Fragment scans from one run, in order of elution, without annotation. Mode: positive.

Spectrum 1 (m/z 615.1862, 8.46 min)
81.0697 = 226
93.0676 = 45
121.0982 = 170
127.0446 = 49
139.1129 = 58
145.0481 = 43
149.0968 = 1000
150.0981 = 81
167.1081 = 548
168.1073 = 92
237.0805 = 44
287.0554 = 680
288.0617 = 112
293.1443 = 116
311.1452 = 239
312.1530 = 89
329.1579 = 249
330.1604 = 42
356.1924 = 40

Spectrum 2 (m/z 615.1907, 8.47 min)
79.0535 = 75
81.0704 = 291
93.0698 = 72
121.1001 = 74
139.1090 = 79
145.0520 = 55
149.0958 = 1000
150.0982 = 86
167.1065 = 737
168.1127 = 61
287.0553 = 854
287.1405 = 96
288.0620 = 141
293.1362 = 255
294.1436 = 63
311.1447 = 285
312.1480 = 52
329.1583 = 191
329.2098 = 53

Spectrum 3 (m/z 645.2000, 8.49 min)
79.0544 = 43
81.0695 = 312
82.0818 = 62
121.1004 = 119
127.0369 = 62
127.0722 = 43
139.1125 = 51
145.0549 = 44
149.0968 = 837
149.1588 = 48
150.0968 = 107
151.0832 = 56
167.1064 = 668
168.1092 = 65
293.1362 = 212
294.1352 = 43
311.1413 = 346
312.1537 = 69
317.0646 = 1000
318.0714 = 167
322.1139 = 46
329.1606 = 270
330.1552 = 102
508.0764 = 40

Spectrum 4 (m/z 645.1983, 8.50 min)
81.0689 = 306
121.0999 = 135
127.0397 = 43
139.1128 = 80
145.0513 = 43
149.0958 = 871
150.0995 = 111
167.1074 = 675
168.1087 = 72
293.1368 = 158
311.1444 = 235
312.1475 = 79
317.0645 = 1000
318.0700 = 182
329.1590 = 269
330.1638 = 48

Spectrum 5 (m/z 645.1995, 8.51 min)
81.0697 = 233
121.1014 = 101
139.1102 = 55
149.0960 = 991
150.0992 = 85
167.1069 = 653
168.1091 = 87
293.1376 = 172
311.1472 = 230
312.1508 = 42
317.0643 = 1000
318.0717 = 142
329.1568 = 272
330.1609 = 62

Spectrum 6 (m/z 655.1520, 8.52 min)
147.0468 = 136
177.0535 = 1000
178.0588 = 98
317.0635 = 147
321.0944 = 100
322.0924 = 41
339.1095 = 116

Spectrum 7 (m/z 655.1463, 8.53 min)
147.0446 = 139
177.0537 = 1000
178.0578 = 111
317.0659 = 136
321.0941 = 51
339.1049 = 134
347.0775 = 54

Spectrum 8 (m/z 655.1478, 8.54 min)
145.0312 = 44
147.0431 = 62
177.0547 = 1000
178.0584 = 122
317.0677 = 150
318.0703 = 41
321.0929 = 62
339.1057 = 148

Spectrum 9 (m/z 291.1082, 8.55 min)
69.0334 = 70
95.0125 = 467
99.0456 = 272
127.0404 = 1000
128.0406 = 77
135.0815 = 58
137.0251 = 81
213.0890 = 100

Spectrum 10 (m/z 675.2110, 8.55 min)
81.0700 = 359
93.0684 = 55
139.1094 = 46
149.0964 = 758
167.1068 = 497
168.1120 = 75
293.1310 = 189
294.1279 = 55
311.1512 = 221
329.1625 = 254
330.1579 = 49
347.0754 = 1000
348.0798 = 181
349.0716 = 65

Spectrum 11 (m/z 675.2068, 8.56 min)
81.0692 = 188
93.0718 = 42
121.0997 = 59
149.0962 = 730
150.0981 = 62
167.1085 = 317
168.1152 = 44
293.1382 = 146
311.1485 = 195
329.1596 = 187
330.1538 = 49
347.0747 = 1000
348.0778 = 176

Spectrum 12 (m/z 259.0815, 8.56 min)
93.0697 = 79
95.0120 = 1000
96.0170 = 58
119.0873 = 44
121.0644 = 133
123.0439 = 80
137.0239 = 167
147.0856 = 49
149.0593 = 87
213.0896 = 48
241.0853 = 50

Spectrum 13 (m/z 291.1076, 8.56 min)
69.0305 = 47
93.0691 = 55
95.0132 = 455
96.0142 = 61
99.0438 = 307
113.0232 = 73
121.0634 = 44
127.0381 = 1000
135.0795 = 89
137.0225 = 78
137.0607 = 56
147.0852 = 78
149.0620 = 117
200.0862 = 41
213.0952 = 200
241.1118 = 58

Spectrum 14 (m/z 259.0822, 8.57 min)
91.0528 = 103
93.0688 = 135
95.0126 = 1000
96.0161 = 58
113.0233 = 49
119.0865 = 52
121.0663 = 142
137.0247 = 215
147.0814 = 65
149.0594 = 173
167.0832 = 42
185.0972 = 49
195.0825 = 40
213.0899 = 45
241.0874 = 51

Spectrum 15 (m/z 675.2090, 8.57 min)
81.0688 = 195
121.1026 = 64
149.0956 = 748
150.0974 = 84
167.1072 = 481
168.1061 = 49
293.1348 = 156
311.1462 = 157
329.1583 = 167
347.0756 = 1000
348.0828 = 183

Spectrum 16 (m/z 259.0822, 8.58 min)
91.0534 = 64
93.0700 = 78
95.0126 = 1000
96.0155 = 54
119.0869 = 41
121.0656 = 127
137.0238 = 236
147.0802 = 44
149.0602 = 86
185.0953 = 43
213.0917 = 49
241.0856 = 52

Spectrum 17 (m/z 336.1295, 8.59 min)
83.0463 = 128
85.0650 = 176
91.0567 = 79
93.0711 = 96
95.0484 = 116
97.0283 = 113
97.0647 = 81
99.0394 = 103
105.0727 = 92
107.0827 = 93
121.0611 = 59
121.0988 = 72
121.1259 = 84
123.0814 = 96
124.0467 = 54
131.0872 = 284
133.1014 = 233
134.1008 = 61
142.0486 = 183
149.0971 = 450
150.0974 = 113
159.0814 = 664
160.0822 = 81
165.0962 = 54
175.0795 = 59
177.0921 = 1000
178.0923 = 152
195.1018 = 333
196.1061 = 83
203.1057 = 266
221.1143 = 83
265.1689 = 68

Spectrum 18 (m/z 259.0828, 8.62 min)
91.0544 = 69
93.0694 = 82
95.0127 = 1000
96.0160 = 44
113.0230 = 46
119.0862 = 45
121.0649 = 120
137.0238 = 209
147.0807 = 59
149.0597 = 93
185.0958 = 44
213.0904 = 45

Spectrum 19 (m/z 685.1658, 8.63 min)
177.0553 = 1000
177.1085 = 79
178.0594 = 68
207.0658 = 95
321.0924 = 92
339.1024 = 238
340.1086 = 41
347.0749 = 329
348.0746 = 55

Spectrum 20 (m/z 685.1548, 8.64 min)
177.0540 = 1000
178.0576 = 137
207.0679 = 67
321.0945 = 114
339.1111 = 156
347.0786 = 158
348.0754 = 75

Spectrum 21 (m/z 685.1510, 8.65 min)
177.0546 = 1000
178.0563 = 133
207.0668 = 44
321.0994 = 49
339.1060 = 114
347.0728 = 197

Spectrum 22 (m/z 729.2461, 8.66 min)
175.0398 = 60
207.0644 = 1000
208.0639 = 156
219.1004 = 133
220.1084 = 42
325.1365 = 53
369.1167 = 167
425.1898 = 44

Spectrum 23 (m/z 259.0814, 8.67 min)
91.0530 = 53
93.0699 = 90
95.0126 = 1000
96.0167 = 43
113.0225 = 51
119.0869 = 42
121.0653 = 104
137.0233 = 206
147.0808 = 61
149.0597 = 99
185.0949 = 43
213.0906 = 54

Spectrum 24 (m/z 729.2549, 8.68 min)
207.0645 = 1000
208.0649 = 173
219.1023 = 155
369.1198 = 143

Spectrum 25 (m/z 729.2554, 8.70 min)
207.0646 = 1000
208.0666 = 121
219.1016 = 159
325.1321 = 46
369.1181 = 188
425.1506 = 41

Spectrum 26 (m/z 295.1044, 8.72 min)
79.0583 = 122
81.0329 = 117
81.0703 = 158
85.0650 = 228
91.0551 = 204
93.0701 = 155
95.0110 = 261
95.0503 = 191
95.0855 = 96
97.0282 = 383
97.0622 = 112
99.0440 = 154
105.0705 = 205
107.0523 = 94
107.0844 = 95
113.0241 = 146
121.0994 = 187
125.0581 = 178
129.0698 = 116
131.0861 = 999
132.0904 = 204
133.1008 = 273
137.0234 = 111
147.0792 = 190
149.0948 = 907
157.1014 = 92
159.0799 = 649
160.0811 = 180
167.0742 = 138
177.0915 = 1000
178.0917 = 99
183.0772 = 103
185.0979 = 123
195.1022 = 461
213.0910 = 178
259.0916 = 112

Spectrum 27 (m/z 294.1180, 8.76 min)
79.0537 = 135
81.0679 = 69
85.0644 = 66
91.0531 = 61
93.0688 = 49
95.0129 = 73
97.0300 = 189
97.0639 = 42
107.0500 = 148
121.0646 = 148
125.0596 = 954
126.0621 = 69
131.0863 = 279
142.0779 = 47
147.0847 = 110
149.0583 = 178
149.0962 = 185
157.0987 = 49
159.0782 = 156
167.0721 = 1000
168.0730 = 142
169.1074 = 57
170.0772 = 44
171.0814 = 65
173.0991 = 54
177.0926 = 183
179.0857 = 50
182.0726 = 103
185.0962 = 233
186.0976 = 83
195.0952 = 156
197.0950 = 77
213.0899 = 261
214.0933 = 80
231.1037 = 54
241.0850 = 198

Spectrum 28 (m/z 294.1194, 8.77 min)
79.0537 = 146
81.0676 = 68
97.0275 = 74
105.0664 = 44
107.0491 = 146
121.0656 = 217
123.0402 = 65
125.0607 = 833
126.0635 = 112
129.0710 = 44
131.0851 = 144
133.1019 = 49
149.0606 = 119
149.0960 = 75
157.1003 = 58
159.0804 = 88
162.0668 = 55
167.0709 = 1000
168.0755 = 133
169.0994 = 121
177.0923 = 94
182.0764 = 50
185.0957 = 123
195.0813 = 154
197.0982 = 109
213.0913 = 219
214.0911 = 53
223.0704 = 44
231.0985 = 63
241.0871 = 96

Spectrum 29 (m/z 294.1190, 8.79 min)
79.0558 = 106
81.0709 = 75
97.0659 = 44
107.0472 = 113
121.0642 = 142
123.0448 = 41
125.0596 = 778
126.0629 = 75
129.0663 = 53
131.0833 = 64
149.0609 = 100
159.0789 = 47
167.0702 = 1000
168.0771 = 60
169.1012 = 70
177.0904 = 44
185.0968 = 144
195.0795 = 95
197.0908 = 55
213.0912 = 204
241.0858 = 52

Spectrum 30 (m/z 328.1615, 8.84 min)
81.0664 = 52
93.0664 = 78
107.0545 = 71
123.0756 = 69
125.0598 = 322
145.1205 = 61
149.0985 = 74
167.0717 = 1000
168.0748 = 153
181.1162 = 65
199.0948 = 61
233.1146 = 90
294.1232 = 63

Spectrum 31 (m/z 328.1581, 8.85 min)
67.0629 = 78
93.0671 = 115
97.0692 = 54
107.0467 = 132
121.0642 = 85
121.1011 = 63
125.0599 = 563
129.0619 = 92
131.0777 = 68
143.0892 = 57
149.0918 = 81
167.0736 = 1000
168.0822 = 194
215.1094 = 73
243.1239 = 54
316.0890 = 68

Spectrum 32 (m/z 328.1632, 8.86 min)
95.0141 = 52
107.0545 = 57
121.0640 = 67
121.1291 = 53
125.0595 = 281
149.0983 = 64
167.0689 = 1000
168.0733 = 226
168.1131 = 65
233.1212 = 75

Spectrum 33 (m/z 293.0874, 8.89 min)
81.0679 = 117
95.0124 = 240
97.0309 = 54
97.0671 = 40
107.0483 = 140
111.0458 = 50
113.0230 = 111
121.0662 = 131
123.0420 = 91
125.0601 = 908
126.0619 = 66
129.0694 = 56
137.0583 = 53
149.0600 = 129
154.0792 = 46
157.1008 = 59
167.0704 = 1000
168.0768 = 78
182.0710 = 64
185.0957 = 167
195.0753 = 87
213.0879 = 343
223.0740 = 50
231.0957 = 45
241.0815 = 114

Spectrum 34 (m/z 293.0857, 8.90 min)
79.0536 = 170
81.0705 = 94
95.0125 = 336
95.0473 = 46
97.0280 = 41
97.0653 = 64
107.0501 = 125
111.0443 = 58
113.0225 = 78
121.0640 = 208
123.0420 = 74
123.0774 = 57
125.0591 = 926
129.0688 = 63
137.0635 = 60
149.0617 = 160
154.0703 = 45
157.1051 = 55
163.0719 = 42
167.0711 = 1000
168.0700 = 115
169.1019 = 108
177.0919 = 47
182.0803 = 49
185.0936 = 147
195.0799 = 94
197.0934 = 82
198.0716 = 44
213.0901 = 250
214.0964 = 41
223.0705 = 45
231.1067 = 45
241.0823 = 120

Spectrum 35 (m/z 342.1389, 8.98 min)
61.0292 = 61
69.0335 = 61
79.0556 = 80
83.0130 = 240
83.0483 = 298
91.0537 = 54
98.0659 = 64
99.0443 = 233
121.0457 = 53
123.0342 = 55
127.0393 = 1000
128.0422 = 109
137.0610 = 161
139.0871 = 84
141.0584 = 65
147.0440 = 71
161.0558 = 67
173.0583 = 77
175.0766 = 117
179.0730 = 55
179.0992 = 63
183.0652 = 639
184.0689 = 65
201.0920 = 98
203.0813 = 52
211.0694 = 58
213.1064 = 62
228.0680 = 52
229.0863 = 127
232.0903 = 61
247.0986 = 51
252.1293 = 52
257.1096 = 66
275.0818 = 74
279.0977 = 65
291.0922 = 72

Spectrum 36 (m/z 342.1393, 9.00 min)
59.0087 = 45
79.0526 = 60
81.0342 = 67
83.0127 = 222
83.0495 = 265
93.0689 = 70
96.0519 = 57
97.0642 = 72
99.0460 = 270
101.0237 = 101
111.0449 = 98
121.0640 = 76
123.0741 = 53
127.0387 = 1000
128.0431 = 208
129.0557 = 54
137.0608 = 290
145.0686 = 51
161.0569 = 47
161.1014 = 53
165.0554 = 51
166.0934 = 47
175.0789 = 133
177.0950 = 47
183.0638 = 569
184.0719 = 111
185.1087 = 41
201.0876 = 51
211.0676 = 41
213.0906 = 84
215.0699 = 55
217.0773 = 84
221.0907 = 45
229.0869 = 43
257.0810 = 63
316.1578 = 48

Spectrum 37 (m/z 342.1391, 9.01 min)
69.0373 = 51
71.0459 = 71
79.0552 = 82
81.0353 = 44
83.0119 = 304
83.0503 = 212
93.0701 = 41
97.0674 = 49
99.0425 = 168
101.0253 = 53
111.0453 = 50
121.1007 = 42
125.0562 = 50
127.0391 = 1000
128.0410 = 101
137.0618 = 105
141.0528 = 51
147.0867 = 44
153.0557 = 40
161.0685 = 51
163.0745 = 46
165.0576 = 51
183.0670 = 577
184.0695 = 76
185.0778 = 55
189.0866 = 55
189.1434 = 46
201.0961 = 51
217.0878 = 58
231.1212 = 62
244.9576 = 42
247.0745 = 41
251.1115 = 55
257.0746 = 44
257.1173 = 46

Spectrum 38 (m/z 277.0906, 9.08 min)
77.0361 = 97
79.0531 = 213
81.0693 = 141
93.0696 = 147
95.0130 = 174
97.0280 = 100
97.0656 = 102
107.0528 = 229
121.0644 = 207
123.0434 = 175
125.0608 = 1000
126.0700 = 165
128.0633 = 145
129.0724 = 184
137.0603 = 149
141.0701 = 232
142.0749 = 407
143.0902 = 105
149.0615 = 209
154.0795 = 139
157.1016 = 180
158.1058 = 120
167.0794 = 332
169.1014 = 206
170.0803 = 99
171.0781 = 114
178.0794 = 116
185.0968 = 470
195.0784 = 194
196.0817 = 108
198.0684 = 112
199.0703 = 134
213.0900 = 482
214.0920 = 170
215.1137 = 99
259.0946 = 98

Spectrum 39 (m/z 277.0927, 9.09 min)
79.0523 = 293
81.0700 = 291
91.0526 = 153
93.0692 = 121
95.0481 = 230
97.0284 = 165
105.0701 = 177
107.0483 = 343
109.0656 = 96
121.0641 = 335
125.0604 = 1000
128.0608 = 102
129.0712 = 237
131.0829 = 119
141.0694 = 146
142.0778 = 221
143.0844 = 153
149.0635 = 224
154.0771 = 165
157.1030 = 185
162.0681 = 129
167.0774 = 465
169.1023 = 237
170.0745 = 179
179.0865 = 173
182.0715 = 149
185.0960 = 545
186.0988 = 158
195.0823 = 365
196.0892 = 125
197.0946 = 135
198.0671 = 161
213.0888 = 532
223.0813 = 96
231.1016 = 155
241.0879 = 128

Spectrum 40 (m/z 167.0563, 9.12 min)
77.0384 = 525
79.0543 = 1000
80.0549 = 55
81.0685 = 302
91.0525 = 131
93.0685 = 105
95.0471 = 63
97.0649 = 166
103.0519 = 79
105.0397 = 64
105.0927 = 68
107.0527 = 127
121.0644 = 111
125.0564 = 174
135.0964 = 66
152.0604 = 95
165.0681 = 55

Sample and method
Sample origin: Eremophila punicea
Acquired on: micrOTOF-Q II
Sample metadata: phylogenetic clade: h10; setting: eremean; material: leaf extract
Dataset: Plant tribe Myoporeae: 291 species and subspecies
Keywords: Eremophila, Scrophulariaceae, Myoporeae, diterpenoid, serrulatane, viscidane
